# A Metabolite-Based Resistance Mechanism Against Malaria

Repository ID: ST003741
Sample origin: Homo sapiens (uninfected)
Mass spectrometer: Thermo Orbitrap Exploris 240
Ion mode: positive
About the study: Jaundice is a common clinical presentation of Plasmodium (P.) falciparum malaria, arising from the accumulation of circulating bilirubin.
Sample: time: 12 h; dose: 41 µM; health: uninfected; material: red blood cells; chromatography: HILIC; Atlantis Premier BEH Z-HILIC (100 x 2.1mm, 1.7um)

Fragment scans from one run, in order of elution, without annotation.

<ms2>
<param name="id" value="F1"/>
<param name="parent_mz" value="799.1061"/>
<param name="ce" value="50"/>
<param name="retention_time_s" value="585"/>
<mz>317.712 443.979 649.909 323.817 320.961</mz>
<abundance>100 95 89 82 81</abundance>
</ms2>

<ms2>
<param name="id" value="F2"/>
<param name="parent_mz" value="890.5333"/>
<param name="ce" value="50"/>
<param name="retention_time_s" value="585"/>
<mz>875.059 395.866 110.094 618.846</mz>
<abundance>100 87 79 77</abundance>
</ms2>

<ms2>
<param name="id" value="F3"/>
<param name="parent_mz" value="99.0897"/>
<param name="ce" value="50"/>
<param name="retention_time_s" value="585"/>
<mz>57.072 84.858 99.092 71.492 48.333</mz>
<abundance>100 97 93 89 79</abundance>
</ms2>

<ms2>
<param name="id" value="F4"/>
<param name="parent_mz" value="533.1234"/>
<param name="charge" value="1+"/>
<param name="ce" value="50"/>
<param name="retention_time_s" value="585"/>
<mz>295.025 336.053 533.125 293.011 264.980 234.967</mz>
<abundance>100 6 5 5 3 3</abundance>
</ms2>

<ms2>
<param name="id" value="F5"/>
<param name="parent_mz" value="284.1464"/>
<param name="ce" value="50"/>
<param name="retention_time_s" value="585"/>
<mz>239.106 240.109 131.117 88.076 152.038 70.065 84.081 112.100</mz>
<abundance>100 21 12 7 5 4 4 2</abundance>
</ms2>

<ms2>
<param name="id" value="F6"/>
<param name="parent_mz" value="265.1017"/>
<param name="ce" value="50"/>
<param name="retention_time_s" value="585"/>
<mz>247.092 114.072 112.057 238.329 105.540 56.872 72.226</mz>
<abundance>100 15 6 5 5 5 5</abundance>
</ms2>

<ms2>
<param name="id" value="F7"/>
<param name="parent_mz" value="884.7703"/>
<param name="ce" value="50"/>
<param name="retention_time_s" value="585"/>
<mz>104.059 94.258 120.284 121.214</mz>
<abundance>100 98 97 81</abundance>
</ms2>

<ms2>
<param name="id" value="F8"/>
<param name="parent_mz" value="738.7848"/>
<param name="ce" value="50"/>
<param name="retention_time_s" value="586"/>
<mz>261.088 262.091 263.085 157.133</mz>
<abundance>100 38 14 6</abundance>
</ms2>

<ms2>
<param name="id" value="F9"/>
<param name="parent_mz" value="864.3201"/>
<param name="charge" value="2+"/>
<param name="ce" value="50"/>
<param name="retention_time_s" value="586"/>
<mz>261.088 277.062 228.425 263.082 1581.832 262.092 499.184 1532.481 279.058 157.561</mz>
<abundance>100 45 11 11 9 9 8 8 7 6</abundance>
</ms2>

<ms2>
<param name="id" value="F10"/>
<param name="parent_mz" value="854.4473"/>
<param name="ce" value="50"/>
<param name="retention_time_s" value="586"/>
<mz>239.107 277.063 616.179 498.146 415.177</mz>
<abundance>100 49 27 20 15</abundance>
</ms2>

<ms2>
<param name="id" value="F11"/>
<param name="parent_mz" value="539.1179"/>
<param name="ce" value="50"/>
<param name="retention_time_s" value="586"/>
<mz>301.018 539.117 299.003 128.094 270.974 431.342 240.961 305.994 450.863 111.122 132.126</mz>
<abundance>100 18 11 10 8 6 6 6 6 5 5</abundance>
</ms2>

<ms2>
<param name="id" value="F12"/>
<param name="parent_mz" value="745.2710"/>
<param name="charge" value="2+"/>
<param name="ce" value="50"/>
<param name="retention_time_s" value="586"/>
<mz>261.088 277.062 919.836 512.783 203.240 306.732 303.658</mz>
<abundance>100 50 23 18 17 17 17</abundance>
</ms2>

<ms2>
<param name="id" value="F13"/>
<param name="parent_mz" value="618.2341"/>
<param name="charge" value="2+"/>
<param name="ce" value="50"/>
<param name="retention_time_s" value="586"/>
<mz>261.088 367.686 687.733 478.643 462.816 256.790 250.253</mz>
<abundance>100 27 25 24 24 23 22</abundance>
</ms2>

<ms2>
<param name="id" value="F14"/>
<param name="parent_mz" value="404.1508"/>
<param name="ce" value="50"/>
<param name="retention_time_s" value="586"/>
<mz>239.108 93.268 80.621 198.679 113.381 78.564</mz>
<abundance>100 43 42 40 37 34</abundance>
</ms2>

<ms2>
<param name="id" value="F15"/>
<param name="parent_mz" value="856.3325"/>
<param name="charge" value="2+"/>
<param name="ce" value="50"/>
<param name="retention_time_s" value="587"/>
<mz>261.088 228.428 626.420 927.195 246.332 153.773 775.006 243.653 224.784</mz>
<abundance>100 41 35 31 28 27 26 25 25</abundance>
</ms2>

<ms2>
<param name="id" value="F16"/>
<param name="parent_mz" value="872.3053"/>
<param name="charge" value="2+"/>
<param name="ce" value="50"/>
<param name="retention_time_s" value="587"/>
<mz>277.061 466.676</mz>
<abundance>100 21</abundance>
</ms2>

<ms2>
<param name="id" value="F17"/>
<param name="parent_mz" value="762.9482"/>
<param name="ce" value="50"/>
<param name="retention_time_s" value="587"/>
<mz>261.087 344.748 487.209 535.498 284.076 653.560 617.819 370.938</mz>
<abundance>100 82 81 78 75 73 68 61</abundance>
</ms2>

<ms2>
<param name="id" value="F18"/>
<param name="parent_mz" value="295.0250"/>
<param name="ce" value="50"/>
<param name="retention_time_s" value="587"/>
<mz>295.026 88.427 192.991 52.070 85.642</mz>
<abundance>100 14 13 12 12</abundance>
</ms2>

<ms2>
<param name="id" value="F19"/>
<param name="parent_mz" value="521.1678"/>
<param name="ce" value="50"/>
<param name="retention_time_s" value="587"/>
<mz>283.069 261.088 171.601 388.537 139.578 192.578 56.626 89.090</mz>
<abundance>100 8 4 3 3 3 3 3</abundance>
</ms2>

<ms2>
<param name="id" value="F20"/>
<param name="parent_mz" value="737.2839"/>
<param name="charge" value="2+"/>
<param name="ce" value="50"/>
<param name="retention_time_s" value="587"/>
<mz>261.088 157.133</mz>
<abundance>100 3</abundance>
</ms2>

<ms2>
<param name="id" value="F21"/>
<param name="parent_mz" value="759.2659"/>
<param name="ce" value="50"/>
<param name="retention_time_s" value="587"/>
<mz>283.070 261.088 283.110</mz>
<abundance>100 10 3</abundance>
</ms2>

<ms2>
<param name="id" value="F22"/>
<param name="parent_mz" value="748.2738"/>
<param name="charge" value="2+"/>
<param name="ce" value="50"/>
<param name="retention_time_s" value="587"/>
<mz>283.071 261.088 245.606 823.603 155.239</mz>
<abundance>100 71 48 46 42</abundance>
</ms2>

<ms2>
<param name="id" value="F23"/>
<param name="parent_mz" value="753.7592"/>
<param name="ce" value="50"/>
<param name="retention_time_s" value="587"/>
<mz>277.062 515.149 278.067 436.892 266.965</mz>
<abundance>100 17 8 7 6</abundance>
</ms2>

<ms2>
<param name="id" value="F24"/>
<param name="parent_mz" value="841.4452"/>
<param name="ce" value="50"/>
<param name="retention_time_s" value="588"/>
<mz>145.777 94.714 257.160 146.768 475.424 516.665 141.255</mz>
<abundance>100 97 93 83 79 79 76</abundance>
</ms2>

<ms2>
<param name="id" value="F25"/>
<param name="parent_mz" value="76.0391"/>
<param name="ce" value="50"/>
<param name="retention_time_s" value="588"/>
<mz>76.040 68.397</mz>
<abundance>100 35</abundance>
</ms2>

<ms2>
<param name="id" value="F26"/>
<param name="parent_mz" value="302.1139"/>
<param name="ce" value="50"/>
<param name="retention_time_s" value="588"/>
<mz>102.946 54.828 57.669 126.995 128.876</mz>
<abundance>100 88 80 74 73</abundance>
</ms2>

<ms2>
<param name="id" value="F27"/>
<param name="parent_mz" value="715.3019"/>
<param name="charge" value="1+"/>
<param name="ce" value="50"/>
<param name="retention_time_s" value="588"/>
<mz>239.106 131.118 89.733 238.761 80.689 264.655</mz>
<abundance>100 11 11 10 10 9</abundance>
</ms2>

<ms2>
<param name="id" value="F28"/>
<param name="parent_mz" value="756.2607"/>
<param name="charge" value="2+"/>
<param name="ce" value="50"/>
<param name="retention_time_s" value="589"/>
<mz>182.093 164.487 1160.931 181.706</mz>
<abundance>100 89 87 85</abundance>
</ms2>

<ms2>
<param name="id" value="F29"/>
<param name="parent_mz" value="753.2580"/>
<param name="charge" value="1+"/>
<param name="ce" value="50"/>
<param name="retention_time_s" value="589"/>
<mz>413.480 178.228 291.397 94.232</mz>
<abundance>100 98 91 91</abundance>
</ms2>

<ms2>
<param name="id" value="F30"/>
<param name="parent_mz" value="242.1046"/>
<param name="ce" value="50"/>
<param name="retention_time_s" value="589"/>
<mz>242.107 132.121 79.604 123.593 124.796 98.587 198.669 84.748 86.893 89.657 71.440 53.259</mz>
<abundance>100 64 36 34 34 33 32 31 30 29 28 27</abundance>
</ms2>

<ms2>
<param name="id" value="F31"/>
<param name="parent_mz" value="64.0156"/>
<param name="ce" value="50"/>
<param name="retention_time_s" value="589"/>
<mz>45.362 53.309 50.432 57.422</mz>
<abundance>100 99 86 84</abundance>
</ms2>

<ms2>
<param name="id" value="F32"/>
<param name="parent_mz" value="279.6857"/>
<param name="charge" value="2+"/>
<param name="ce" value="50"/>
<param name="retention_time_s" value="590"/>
<mz>279.686 206.152 120.081 183.150 84.081 70.065 138.093 306.217 100.632 89.479 74.765 75.153</mz>
<abundance>100 61 44 36 35 22 17 17 15 15 14 13</abundance>
</ms2>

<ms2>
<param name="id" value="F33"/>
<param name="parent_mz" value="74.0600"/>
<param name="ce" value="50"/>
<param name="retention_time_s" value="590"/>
<mz>46.065 74.060</mz>
<abundance>100 6</abundance>
</ms2>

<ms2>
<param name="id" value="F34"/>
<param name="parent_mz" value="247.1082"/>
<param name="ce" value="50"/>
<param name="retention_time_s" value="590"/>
<mz>144.993 247.106 110.954 175.070 223.119 156.073</mz>
<abundance>100 75 42 39 37 33</abundance>
</ms2>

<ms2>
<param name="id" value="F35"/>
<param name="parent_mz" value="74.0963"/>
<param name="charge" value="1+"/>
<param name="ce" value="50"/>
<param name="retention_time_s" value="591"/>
<mz>74.096 46.065</mz>
<abundance>100 10</abundance>
</ms2>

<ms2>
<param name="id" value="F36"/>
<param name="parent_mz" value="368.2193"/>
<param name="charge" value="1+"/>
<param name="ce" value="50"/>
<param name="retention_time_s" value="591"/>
<mz>187.218 110.126 63.042 164.865</mz>
<abundance>100 99 98 95</abundance>
</ms2>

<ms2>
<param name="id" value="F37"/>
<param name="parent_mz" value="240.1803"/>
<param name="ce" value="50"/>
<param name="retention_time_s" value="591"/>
<mz>132.122 131.118 89.079 88.076 70.065 152.037 71.068</mz>
<abundance>100 96 70 69 58 43 37</abundance>
</ms2>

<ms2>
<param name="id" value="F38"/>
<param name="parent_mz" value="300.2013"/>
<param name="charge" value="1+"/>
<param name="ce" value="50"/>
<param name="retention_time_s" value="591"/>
<mz>271.897 108.701 231.053 89.060 54.825 89.542</mz>
<abundance>100 95 82 79 78 71</abundance>
</ms2>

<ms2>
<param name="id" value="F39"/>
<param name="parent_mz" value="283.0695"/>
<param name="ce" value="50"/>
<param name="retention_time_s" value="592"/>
<mz>239.107 283.070 89.060 268.965</mz>
<abundance>100 76 24 18</abundance>
</ms2>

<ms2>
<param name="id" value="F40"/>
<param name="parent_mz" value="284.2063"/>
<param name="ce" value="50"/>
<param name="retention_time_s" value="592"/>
<mz>95.265</mz>
<abundance>100</abundance>
</ms2>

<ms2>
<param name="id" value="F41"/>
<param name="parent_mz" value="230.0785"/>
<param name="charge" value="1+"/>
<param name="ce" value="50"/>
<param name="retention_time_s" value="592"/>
<mz>58.065 110.132 98.944 52.013 146.909 73.074</mz>
<abundance>100 37 33 33 31 31</abundance>
</ms2>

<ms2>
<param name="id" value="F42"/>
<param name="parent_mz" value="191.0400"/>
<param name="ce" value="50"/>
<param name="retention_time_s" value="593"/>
<mz>191.040 105.963 46.715 51.555 75.458 139.315 178.100 57.789 114.385</mz>
<abundance>100 34 30 30 27 27 27 25 24</abundance>
</ms2>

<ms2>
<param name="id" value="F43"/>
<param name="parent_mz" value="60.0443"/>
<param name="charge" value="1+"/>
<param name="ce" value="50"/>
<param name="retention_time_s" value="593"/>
<mz>60.044 43.018 42.034</mz>
<abundance>100 36 2</abundance>
</ms2>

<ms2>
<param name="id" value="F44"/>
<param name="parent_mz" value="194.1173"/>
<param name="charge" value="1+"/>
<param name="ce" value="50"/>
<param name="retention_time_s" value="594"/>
<mz>135.044 194.117 58.065 107.049 133.869</mz>
<abundance>100 53 20 17 5</abundance>
</ms2>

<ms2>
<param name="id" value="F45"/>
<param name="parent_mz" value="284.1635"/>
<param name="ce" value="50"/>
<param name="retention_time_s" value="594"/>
<mz>239.106 66.151 163.409 85.291 94.995 73.864 122.507 131.455</mz>
<abundance>100 73 72 71 71 71 64 62</abundance>
</ms2>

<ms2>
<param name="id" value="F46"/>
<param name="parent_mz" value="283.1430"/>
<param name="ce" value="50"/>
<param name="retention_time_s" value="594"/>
<mz>239.107 89.060 128.717 85.404 82.570 64.167 50.141 95.762</mz>
<abundance>100 57 42 42 38 37 35 33</abundance>
</ms2>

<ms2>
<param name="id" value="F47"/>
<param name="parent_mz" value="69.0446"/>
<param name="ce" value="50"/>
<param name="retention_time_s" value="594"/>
<mz>69.045 57.490 41.521</mz>
<abundance>100 11 11</abundance>
</ms2>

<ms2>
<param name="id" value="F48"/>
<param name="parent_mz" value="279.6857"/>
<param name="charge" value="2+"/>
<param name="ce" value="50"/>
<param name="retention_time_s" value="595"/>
<mz>279.686 206.152 183.150 84.081 120.081 70.065 68.779 346.905 120.935 285.240 75.664 62.150</mz>
<abundance>100 46 26 25 21 17 11 11 11 10 10 10</abundance>
</ms2>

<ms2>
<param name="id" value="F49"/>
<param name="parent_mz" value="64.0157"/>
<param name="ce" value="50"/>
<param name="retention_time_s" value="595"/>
<mz>58.889 59.384 52.360 59.964 58.782 58.269 53.047 52.307 51.279 43.813 47.947 55.030 51.330 57.533 42.701 43.870 44.846 45.197</mz>
<abundance>100 96 95 87 87 86 85 83 82 82 81 80 80 79 79 79 79 79</abundance>
</ms2>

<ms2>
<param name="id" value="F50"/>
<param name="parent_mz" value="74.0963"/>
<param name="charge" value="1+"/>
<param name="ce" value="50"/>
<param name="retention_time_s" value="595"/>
<mz>74.096 46.065</mz>
<abundance>100 11</abundance>
</ms2>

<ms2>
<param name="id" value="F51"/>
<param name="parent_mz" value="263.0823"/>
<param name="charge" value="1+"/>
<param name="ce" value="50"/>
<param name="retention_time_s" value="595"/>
<mz>263.084 160.968 146.194 73.079</mz>
<abundance>100 46 28 26</abundance>
</ms2>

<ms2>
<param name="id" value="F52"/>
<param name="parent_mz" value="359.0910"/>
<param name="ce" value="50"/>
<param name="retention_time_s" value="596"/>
<mz>191.040 251.909 279.236 169.175</mz>
<abundance>100 7 6 6</abundance>
</ms2>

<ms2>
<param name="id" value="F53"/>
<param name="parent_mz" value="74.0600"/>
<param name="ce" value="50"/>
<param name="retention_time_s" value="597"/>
<mz>46.065 74.060</mz>
<abundance>100 7</abundance>
</ms2>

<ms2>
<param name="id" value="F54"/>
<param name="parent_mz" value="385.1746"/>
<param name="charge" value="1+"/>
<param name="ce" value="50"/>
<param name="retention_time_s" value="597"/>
<mz>239.106 319.184 54.957 332.310</mz>
<abundance>100 33 30 29</abundance>
</ms2>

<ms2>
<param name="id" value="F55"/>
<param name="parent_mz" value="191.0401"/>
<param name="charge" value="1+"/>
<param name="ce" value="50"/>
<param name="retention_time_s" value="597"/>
<mz>191.041 173.031 105.776</mz>
<abundance>100 14 9</abundance>
</ms2>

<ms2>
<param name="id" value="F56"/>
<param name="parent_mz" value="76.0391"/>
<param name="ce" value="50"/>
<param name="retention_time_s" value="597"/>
<mz>76.039 40.963</mz>
<abundance>100 53</abundance>
</ms2>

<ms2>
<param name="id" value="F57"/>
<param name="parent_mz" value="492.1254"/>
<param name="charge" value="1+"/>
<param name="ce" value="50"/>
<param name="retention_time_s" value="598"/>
<mz>128.988 237.175 113.970</mz>
<abundance>100 70 67</abundance>
</ms2>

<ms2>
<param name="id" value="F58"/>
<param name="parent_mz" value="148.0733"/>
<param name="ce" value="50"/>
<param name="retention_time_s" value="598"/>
<mz>85.048 131.053 84.044 130.050 102.075 56.050 103.059 57.053</mz>
<abundance>100 59 41 4 3 3 3 2</abundance>
</ms2>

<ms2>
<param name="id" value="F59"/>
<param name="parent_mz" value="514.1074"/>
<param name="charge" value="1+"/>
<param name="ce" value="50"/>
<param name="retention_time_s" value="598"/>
<mz>240.989 222.978 195.992 369.047 168.942 324.049 197.983 103.133 273.795</mz>
<abundance>100 71 69 65 62 52 49 41 40</abundance>
</ms2>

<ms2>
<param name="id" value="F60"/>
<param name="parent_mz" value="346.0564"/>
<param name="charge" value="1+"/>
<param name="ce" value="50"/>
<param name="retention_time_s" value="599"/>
<mz>128.987 155.998 256.063 128.003 157.007 56.925 92.950 239.032 150.124 112.841</mz>
<abundance>100 74 37 35 32 29 27 26 26 24</abundance>
</ms2>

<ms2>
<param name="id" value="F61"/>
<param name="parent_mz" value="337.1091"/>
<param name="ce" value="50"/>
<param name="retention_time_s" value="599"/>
<mz>191.041 319.947 138.066 82.110</mz>
<abundance>100 72 69 58</abundance>
</ms2>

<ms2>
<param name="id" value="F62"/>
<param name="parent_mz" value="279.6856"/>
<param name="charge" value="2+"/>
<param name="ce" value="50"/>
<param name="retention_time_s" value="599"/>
<mz>279.687 84.081 120.081 306.217 65.618 107.979</mz>
<abundance>100 31 27 17 15 15</abundance>
</ms2>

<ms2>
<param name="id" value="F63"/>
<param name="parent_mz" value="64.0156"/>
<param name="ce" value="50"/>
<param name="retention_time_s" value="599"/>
<mz>51.469 40.830</mz>
<abundance>100 99</abundance>
</ms2>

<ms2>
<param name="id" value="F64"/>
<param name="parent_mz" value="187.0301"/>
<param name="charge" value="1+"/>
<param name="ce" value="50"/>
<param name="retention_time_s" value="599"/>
<mz>119.975 83.776 133.329 117.486</mz>
<abundance>100 98 90 89</abundance>
</ms2>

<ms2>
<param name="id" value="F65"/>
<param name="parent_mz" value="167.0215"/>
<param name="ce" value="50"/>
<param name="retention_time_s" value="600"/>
<mz>84.960 80.044 60.064</mz>
<abundance>100 28 28</abundance>
</ms2>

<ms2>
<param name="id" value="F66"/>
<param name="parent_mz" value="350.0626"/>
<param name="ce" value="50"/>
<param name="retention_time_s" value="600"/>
<mz>116.998 117.982 160.005 166.937 106.901</mz>
<abundance>100 48 47 31 31</abundance>
</ms2>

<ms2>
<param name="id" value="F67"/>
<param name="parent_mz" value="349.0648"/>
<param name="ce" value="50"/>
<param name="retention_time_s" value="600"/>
<mz>159.006 116.001 116.983 200.034</mz>
<abundance>100 26 24 18</abundance>
</ms2>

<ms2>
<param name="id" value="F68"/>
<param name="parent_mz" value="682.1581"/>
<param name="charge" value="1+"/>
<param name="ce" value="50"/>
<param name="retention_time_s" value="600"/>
<mz>391.026 374.000 207.768 355.991 191.040 404.782 347.407</mz>
<abundance>100 77 63 62 57 55 44</abundance>
</ms2>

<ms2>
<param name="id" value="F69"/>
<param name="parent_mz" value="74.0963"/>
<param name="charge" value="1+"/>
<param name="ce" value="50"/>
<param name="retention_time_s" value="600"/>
<mz>74.096 46.065</mz>
<abundance>100 11</abundance>
</ms2>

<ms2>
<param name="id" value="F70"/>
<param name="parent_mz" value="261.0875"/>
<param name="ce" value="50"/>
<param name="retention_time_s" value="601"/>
<mz>261.086 52.985 71.467 179.688 54.067</mz>
<abundance>100 22 20 19 17</abundance>
</ms2>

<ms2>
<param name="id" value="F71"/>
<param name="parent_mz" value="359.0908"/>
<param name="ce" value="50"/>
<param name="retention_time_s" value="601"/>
<mz>191.040 94.808 51.429</mz>
<abundance>100 9 7</abundance>
</ms2>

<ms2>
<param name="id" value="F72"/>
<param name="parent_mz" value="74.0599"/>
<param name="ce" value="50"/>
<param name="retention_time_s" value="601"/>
<mz>46.065 74.060</mz>
<abundance>100 6</abundance>
</ms2>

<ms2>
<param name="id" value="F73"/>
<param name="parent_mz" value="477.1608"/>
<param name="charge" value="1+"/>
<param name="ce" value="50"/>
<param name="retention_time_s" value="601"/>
<mz>142.017 226.883 65.004 341.386 80.047 52.995</mz>
<abundance>100 71 71 70 68 66</abundance>
</ms2>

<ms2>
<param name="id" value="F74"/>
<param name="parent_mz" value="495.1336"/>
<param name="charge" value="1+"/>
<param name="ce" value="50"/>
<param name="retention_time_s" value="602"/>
<mz>159.007 325.319 157.808 140.996 102.856 69.039</mz>
<abundance>100 70 60 54 53 50</abundance>
</ms2>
